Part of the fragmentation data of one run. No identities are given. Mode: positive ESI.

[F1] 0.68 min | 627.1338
# m/z;RA
624.0344;100
139.0375;34
625.0427;12
623.0309;10
289.0676;10
542.0093;9
287.0564;8
622.0269;7
140.0416;7
151.0361;7
163.0358;6
305.0659;5
541.0151;5
235.0632;5
560.0217;5
275.0520;5
175.1091;4
205.0566;4

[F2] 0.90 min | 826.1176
# m/z;RA
622.0291;100
188.0694;25
623.0319;16
205.0960;10
206.0991;3
189.0729;3
146.0583;2

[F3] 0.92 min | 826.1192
# m/z;RA
622.0297;100
188.0699;30
623.0347;15
205.0969;11
189.0735;4
206.1001;3
624.0369;2
540.0011;2

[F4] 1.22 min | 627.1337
# m/z;RA
624.0334;100
625.0328;15
623.0389;13
139.0369;12
542.0106;12
622.0237;7
479.9933;6
560.0198;6
477.9984;4
291.9502;4
393.9728;4
457.9917;4

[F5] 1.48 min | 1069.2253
# m/z;RA
139.0386;100
163.0389;33
307.0794;21
153.0170;21
425.0851;20
275.0544;19
467.0952;15
437.0873;15
593.1283;13
575.1207;12
455.0973;11
181.0495;10
449.0895;8
277.0688;7
287.0544;7
261.0397;6
308.0822;6
329.0673;6

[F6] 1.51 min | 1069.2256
# m/z;RA
139.0379;100
163.0386;43
307.0821;28
153.0175;26
425.0827;25
455.0981;20
275.0563;18
467.0987;16
593.1279;14
277.0677;13
575.1176;12
140.0414;12
437.0854;10
181.0499;9
287.0546;9
289.0688;9
299.0503;8
333.0604;7

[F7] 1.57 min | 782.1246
# m/z;RA
139.0378;100
451.0635;81
647.1027;71
181.0483;41
615.1084;36
452.0622;32
163.0386;30
477.0812;29
153.0145;27
587.1125;23
333.0533;22
151.0349;20
645.0899;14
355.0490;14
425.0814;13
275.0571;12
649.0861;12

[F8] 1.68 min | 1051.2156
# m/z;RA
291.0871;100
139.0377;77
333.0620;25
163.0402;25
165.0536;23
123.0429;20
292.0893;15
153.0171;14
273.0749;6
147.0439;5
207.0680;5
425.0821;5
140.0417;5
593.1226;4
151.0381;4
287.0536;4

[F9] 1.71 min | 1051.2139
# m/z;RA
291.0870;100
139.0373;91
333.0628;31
165.0541;25
123.0435;24
153.0178;22
163.0377;17
292.0889;17
273.0757;12
151.0348;9
467.0947;9
425.0894;8
140.0406;7
124.0448;6
147.0448;5

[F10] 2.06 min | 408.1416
# m/z;RA
241.0767;100
232.0716;81
217.0682;35
320.1066;31
204.0619;30
287.0656;20
166.0446;17
153.0412;14
175.0488;13
223.0648;12
144.0364;11
210.0765;11
194.0792;10
269.0556;10
195.0882;10
195.0562;9
235.0794;7
138.0649;6

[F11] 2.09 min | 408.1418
# m/z;RA
241.0766;100
232.0713;96
217.0685;51
320.1046;30
204.0611;27
166.0442;22
195.0861;16
287.0663;16
144.0365;15
223.0665;15
175.0493;14
210.0772;12
194.0796;12
235.0791;12
153.0412;11
269.0547;10
273.0506;9
149.0820;6

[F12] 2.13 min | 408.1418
# m/z;RA
241.0764;100
232.0713;90
217.0693;54
166.0450;30
320.1067;30
204.0618;24
287.0651;18
175.0499;18
144.0363;16
195.0866;15
153.0415;14
194.0792;14
235.0802;14
223.0674;12
269.0552;12
210.0752;11
273.0483;9
195.0577;8

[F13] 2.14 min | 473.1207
# m/z;RA
315.0601;100
297.0503;64
84.9601;40
279.0392;21
195.0863;12
298.0526;12
102.9688;11
316.0596;11
287.0641;5
295.0318;4
269.0508;4

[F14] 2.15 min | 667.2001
# m/z;RA
315.0606;100
297.0504;73
279.0404;15
316.0626;9
298.0517;9
473.1161;6
84.9605;5
317.0656;3
195.0863;2
491.1299;2
299.0518;2

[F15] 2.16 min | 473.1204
# m/z;RA
315.0602;100
84.9594;77
297.0495;75
279.0391;24
316.0629;13
195.0864;10
102.9688;9
298.0518;9
287.0631;7
283.0580;6
120.9780;5
295.0289;5
163.0372;4

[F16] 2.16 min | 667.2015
# m/z;RA
315.0609;100
297.0503;64
279.0403;16
316.0628;12
84.9599;7
298.0531;6
473.1197;5
195.0879;5
280.0470;2
491.1301;2

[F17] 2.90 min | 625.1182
# m/z;RA
622.0288;100
623.0320;22
540.0052;11
477.9883;5
558.0161;5
139.0386;3
475.9934;3
393.9692;3
455.9877;2
413.9759;2

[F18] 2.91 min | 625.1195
# m/z;RA
622.0286;100
623.0317;21
540.0064;14
139.0383;7
477.9892;6
558.0153;5
277.0334;4
475.9927;3
393.9699;3
455.9878;2
415.9719;2

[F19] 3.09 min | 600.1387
# m/z;RA
139.0385;100
313.0677;69
291.0854;36
153.0189;10
292.0899;9
140.0409;8
147.0433;8
365.0535;7
123.0434;7
311.0563;7
423.0943;7
219.0280;6
163.0347;6
381.0655;6
347.0405;5
205.0511;5
321.0590;5
273.0768;5

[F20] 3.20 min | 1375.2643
# m/z;RA
139.0383;100
459.0921;40
289.0704;37
151.0382;23
460.0953;10
307.0807;9
153.0181;8
140.0414;7
290.0735;6
461.0978;2

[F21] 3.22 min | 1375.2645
# m/z;RA
139.0382;100
289.0705;32
459.0924;31
151.0383;22
153.0169;9
307.0798;9
460.0938;8
140.0412;7
290.0732;5
163.0381;4
333.0592;3
277.0712;2
152.0422;2

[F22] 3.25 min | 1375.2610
# m/z;RA
139.0389;100
289.0697;26
459.0917;25
153.0169;24
151.0378;22
333.0599;18
277.0699;10
575.1183;10
140.0418;9
163.0387;9
437.0873;8
307.0805;8
467.0946;7
619.1071;7
275.0564;7
455.0973;7
460.0992;6
607.1149;5

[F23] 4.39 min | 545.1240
# m/z;RA
147.0433;100
365.0776;14
148.0454;12
491.1058;10
347.0638;10
237.0291;10
509.1161;9
303.0516;8
119.0488;7
329.0539;6
543.3129;6
383.0809;6
219.0173;6
366.0833;5
255.0376;5
247.0101;5
291.0455;5
275.0369;4

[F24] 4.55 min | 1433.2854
# m/z;RA
139.0381;100
579.1139;93
409.0923;41
379.0815;28
580.1169;28
391.0811;18
153.0172;16
441.0822;16
547.1237;13
529.1108;12
333.0599;11
277.0698;11
410.0934;11
283.0599;11
163.0378;10
561.1037;9
140.0417;9
717.1443;9

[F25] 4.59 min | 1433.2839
# m/z;RA
579.1135;100
139.0383;72
333.0598;58
717.1443;33
580.1166;28
409.0921;24
367.0815;18
277.0699;17
718.1503;14
441.0820;13
153.0173;12
547.1241;11
334.0635;10
581.1179;7
163.0386;7
591.1138;7
181.0482;6
391.0819;6

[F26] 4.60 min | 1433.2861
# m/z;RA
579.1136;100
139.0385;82
333.0605;65
580.1180;29
717.1450;26
409.0919;26
367.0805;17
153.0178;16
277.0708;15
441.0836;14
334.0633;10
547.1226;10
163.0382;10
718.1511;9
140.0420;8
397.0919;7
379.0808;7
181.0496;7

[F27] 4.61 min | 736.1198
# m/z;RA
139.0381;100
153.0164;20
601.0959;16
409.0913;12
617.0609;11
483.0558;10
541.1105;9
603.0813;8
163.0383;8
140.0421;8
602.1061;7
367.0811;7
151.0386;7
635.0706;7
465.0450;7
181.0523;6
229.0513;6
569.0990;6

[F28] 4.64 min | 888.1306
# m/z;RA
139.0382;100
153.0181;41
333.0598;23
753.1121;19
755.0947;18
391.0834;17
721.1172;14
722.1131;13
287.0521;12
754.1088;10
163.0400;9
617.0507;9
769.0687;9
586.0852;7
379.0792;7
603.0759;7
465.0508;7
561.0989;7

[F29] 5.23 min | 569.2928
# m/z;RA
569.2939;100
457.1977;4

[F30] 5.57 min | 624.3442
# m/z;RA
622.0295;100
540.0063;11
477.9913;4
558.0150;4
475.9928;2
393.9703;2

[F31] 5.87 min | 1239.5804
# m/z;RA
625.1575;100
1239.5884;52
626.1660;18
343.0610;14
305.0819;12
163.0586;12
437.3392;9
637.4025;8
339.0899;7
419.3275;5
438.3458;5
627.1688;5
127.0377;4
417.3087;4
638.4173;4

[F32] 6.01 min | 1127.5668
# m/z;RA
419.3300;100
507.3828;91
163.0591;79
489.3743;72
437.3392;60
407.3315;57
211.1474;50
141.0174;42
401.3206;37
420.3332;37
508.3896;34
490.3780;28
201.1276;25
438.3441;24
177.0390;22
159.0285;21
479.3524;21
133.0495;21

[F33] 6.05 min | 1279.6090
# m/z;RA
419.3309;100
437.3412;75
163.0580;53
407.3301;49
625.1621;39
131.0489;36
147.0636;35
497.3637;33
438.3453;32
229.1575;30
420.3354;29
389.3203;26
339.0921;24
455.3507;23
141.0193;21
145.0486;21
479.3497;21
401.3204;20

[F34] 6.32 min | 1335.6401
# m/z;RA
435.3269;100
453.3365;88
417.3161;51
436.3298;46
625.1618;42
245.1544;39
405.3156;39
163.0593;33
535.3761;31
471.3466;27
553.3874;27
131.0494;26
339.0882;24
189.1642;22
454.3398;21
305.0854;19
263.1620;19
583.3864;19

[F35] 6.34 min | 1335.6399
# m/z;RA
435.3247;100
417.3157;66
453.3380;56
601.3904;35
405.3121;33
163.0588;30
245.1533;28
436.3279;27
131.0483;23
418.3169;23
423.3263;21
263.1645;21
191.1793;20
583.3739;20
454.3394;20
625.1592;16
553.3909;16
535.3834;15

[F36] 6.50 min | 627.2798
# m/z;RA
627.2823;100
624.0292;27
567.2617;14
568.2645;8
625.0361;5
609.2721;4
542.0088;3
569.2479;3
560.0187;2

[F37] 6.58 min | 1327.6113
# m/z;RA
625.1579;100
1327.6122;89
626.1601;28
725.4409;26
419.3325;19
437.3398;19
343.0645;17
407.3344;15
131.0493;15
163.0600;14
438.3445;12
627.1641;10
420.3306;10
726.4410;9
305.0825;8
295.1001;8
401.3238;8
529.3651;7

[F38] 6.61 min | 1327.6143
# m/z;RA
625.1602;100
1324.6378;30
626.1652;29
1323.6312;20
1327.6121;19
1325.6421;18
343.0620;12
627.1700;11
725.4468;10
305.0837;8
419.3294;8
299.0736;6
721.4729;6
437.3390;5
407.3285;5
722.4684;4
163.0593;4
269.0581;4

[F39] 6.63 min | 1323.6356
# m/z;RA
625.1567;100
419.3310;50
437.3415;50
407.3294;38
1323.6399;31
489.3730;28
163.0592;27
626.1655;27
420.3334;24
567.3828;20
131.0492;20
408.3369;19
438.3427;18
507.3790;18
343.0657;17
425.3384;17
229.1591;15
339.0916;13

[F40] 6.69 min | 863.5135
# m/z;RA
863.5135;100
861.4968;69
860.4830;10
859.4901;7
184.0736;7
535.2906;6
569.2894;4
536.2892;4

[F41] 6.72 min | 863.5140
# m/z;RA
863.5125;100
861.4973;93
184.0718;9
859.4755;9
860.4870;9
535.2902;6
569.2992;4
567.2700;3
570.2953;3

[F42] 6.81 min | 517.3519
# m/z;RA
184.0726;100
104.1073;18
233.1543;14
515.3764;10
337.2705;5
185.0766;4
124.9980;4
86.0972;4
502.3274;4
234.1566;3
137.0961;3
439.3194;3
147.1158;2
261.2250;2
121.1003;2
258.1044;2
93.0676;2

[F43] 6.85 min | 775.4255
# m/z;RA
775.4260;100
465.2095;9
184.0745;5
773.4077;5
551.2786;3

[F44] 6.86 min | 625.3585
# m/z;RA
622.0297;100
623.0333;25
540.0057;13
477.9900;5
558.0179;5
475.9925;3
393.9696;3
455.9867;3
413.9751;2
331.9536;2
541.0080;2

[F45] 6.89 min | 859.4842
# m/z;RA
859.4825;100
184.0712;12
857.4720;9
549.2685;5

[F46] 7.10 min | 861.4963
# m/z;RA
861.4986;100
859.4876;16
551.2832;10
184.0722;9
283.0162;7
567.2699;5

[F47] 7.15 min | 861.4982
# m/z;RA
861.4976;100
859.4827;17
551.2842;12
184.0718;7
552.2859;6
858.4670;4
857.4653;3

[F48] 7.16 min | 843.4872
# m/z;RA
843.4872;100
184.0731;45
535.2862;8
550.2684;4
841.4321;4
185.0788;4
536.2925;4

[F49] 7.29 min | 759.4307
# m/z;RA
759.4277;100
184.0728;36
757.3433;16
535.2888;11
421.2292;8
465.2112;8
466.2076;4

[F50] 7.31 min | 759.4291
# m/z;RA
759.4310;100
184.0717;43
757.3428;6
756.5471;6
757.5438;6
465.2162;5
535.2885;5
536.2991;5

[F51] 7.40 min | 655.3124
# m/z;RA
655.3150;100
595.2908;23
596.2899;11
494.2370;5
481.3636;4

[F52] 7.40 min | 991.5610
# m/z;RA
991.5620;100
697.3294;5

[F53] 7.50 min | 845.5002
# m/z;RA
845.5034;100
184.0737;11
313.2756;10
843.4828;9
551.2825;7
535.2812;6
365.2314;5
591.2273;4
273.1853;4
291.1966;3
842.4708;3
552.2964;3
585.4467;3
366.2390;3
536.2906;3
603.4628;2

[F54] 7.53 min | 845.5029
# m/z;RA
845.5020;100
843.4877;10
535.2888;7
184.0739;7
313.2750;6
551.2792;5
273.1844;3
333.2023;3
314.2770;2
552.2861;2
585.4454;2
365.2343;2
335.2601;2

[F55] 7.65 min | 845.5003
# m/z;RA
845.5006;100
843.4883;38
184.0713;8
273.1820;7
313.2776;5

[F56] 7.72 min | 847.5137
# m/z;RA
847.5164;100
845.4999;84
313.2753;31
844.4921;26
843.4910;21
275.1989;15
519.2925;13
349.2366;10
365.2316;9
273.1819;9
367.2442;8
184.0720;7
274.1860;7
603.4637;7
293.2111;7
587.4794;6
589.4777;6
606.4732;5

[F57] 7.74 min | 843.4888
# m/z;RA
843.4860;100
184.0725;20
313.2729;19
519.2919;16
603.4706;12
841.4810;12
365.2295;11
273.1820;9
275.1996;9
551.2787;8

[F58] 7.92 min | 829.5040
# m/z;RA
829.5092;100
184.0739;20
535.2897;16
313.2767;5
769.4585;3
335.2693;3
827.4946;3
536.2866;3

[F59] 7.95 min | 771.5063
# m/z;RA
609.4537;100
610.4541;55
771.4977;22
611.4619;8
351.2704;7
591.4417;7
517.3956;6
184.0730;4
608.4370;4
518.4062;4
535.4239;4

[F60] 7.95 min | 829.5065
# m/z;RA
829.5093;100
535.2888;11
184.0741;10
536.2885;5
537.2897;4

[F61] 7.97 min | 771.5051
# m/z;RA
609.4513;100
610.4531;48
771.5054;26
611.4595;11
591.4338;8
517.4058;6
592.4516;5
227.1772;4
185.1336;3
539.3792;3
515.3794;3
612.4677;3
297.2187;3
121.1001;3
133.1008;3
183.1145;3
337.2593;3
461.3283;2

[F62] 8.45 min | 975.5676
# m/z;RA
975.5657;100
644.0067;11
353.2664;10
697.3359;5

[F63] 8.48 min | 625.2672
# m/z;RA
622.0296;100
623.0319;24
540.0057;12
625.2653;10
558.0159;5
477.9890;5
538.2555;4
475.9941;4
455.9906;3
393.9735;3
565.2469;3
413.9755;2
539.2605;2
541.0086;2

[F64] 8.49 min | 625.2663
# m/z;RA
622.0294;100
623.0314;25
540.0053;14
625.2654;8
477.9893;6
558.0141;6
475.9926;4
565.2433;4
538.2560;4
393.9698;3
455.9868;3
566.2502;2
415.9740;2

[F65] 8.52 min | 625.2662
# m/z;RA
622.0287;100
623.0316;24
540.0048;15
477.9899;6
558.0177;5
475.9952;4
393.9719;3
541.0068;3
455.9856;3
413.9786;3
415.9732;3
331.9523;2
351.9600;2

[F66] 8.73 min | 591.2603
# m/z;RA
591.2607;100
531.2383;10
533.2548;9
532.2422;8
589.2444;7
588.5533;7
487.2471;3
534.2498;3
460.2272;2
589.5507;2
489.2315;2
488.2560;2
534.2863;2
587.5482;2
473.2341;1
474.2357;1
518.2305;1

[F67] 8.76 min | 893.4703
# m/z;RA
893.4638;100
583.2582;10
630.4777;6
561.2321;5
637.2198;5

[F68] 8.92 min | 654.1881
# m/z;RA
594.1680;100
595.1722;47
596.1668;46
597.1704;16
539.2419;15
540.2449;12
651.2812;11
495.1559;6
494.1524;6
496.1476;6
615.2562;5
521.1401;4
494.1125;4
651.4094;3

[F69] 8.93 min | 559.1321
# m/z;RA
559.1325;100
559.4090;6
559.5224;4

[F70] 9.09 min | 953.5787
# m/z;RA
953.5782;100
286.9962;4

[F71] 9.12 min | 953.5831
# m/z;RA
953.5836;100
657.2673;5

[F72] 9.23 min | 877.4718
# m/z;RA
877.4711;100
621.2342;9
583.2544;6

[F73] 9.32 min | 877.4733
# m/z;RA
877.4724;100
621.2341;8
583.2572;8
584.2647;3
637.4759;3

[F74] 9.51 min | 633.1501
# m/z;RA
633.1514;100

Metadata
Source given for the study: food metagenome
Acquired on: maXis
Preparation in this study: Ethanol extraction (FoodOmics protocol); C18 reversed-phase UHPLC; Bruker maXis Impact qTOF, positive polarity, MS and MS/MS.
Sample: extract: ethanol; material: Black tea; method: C18 reversed-phase UHPLC, maXis Impact, positive mode
Title: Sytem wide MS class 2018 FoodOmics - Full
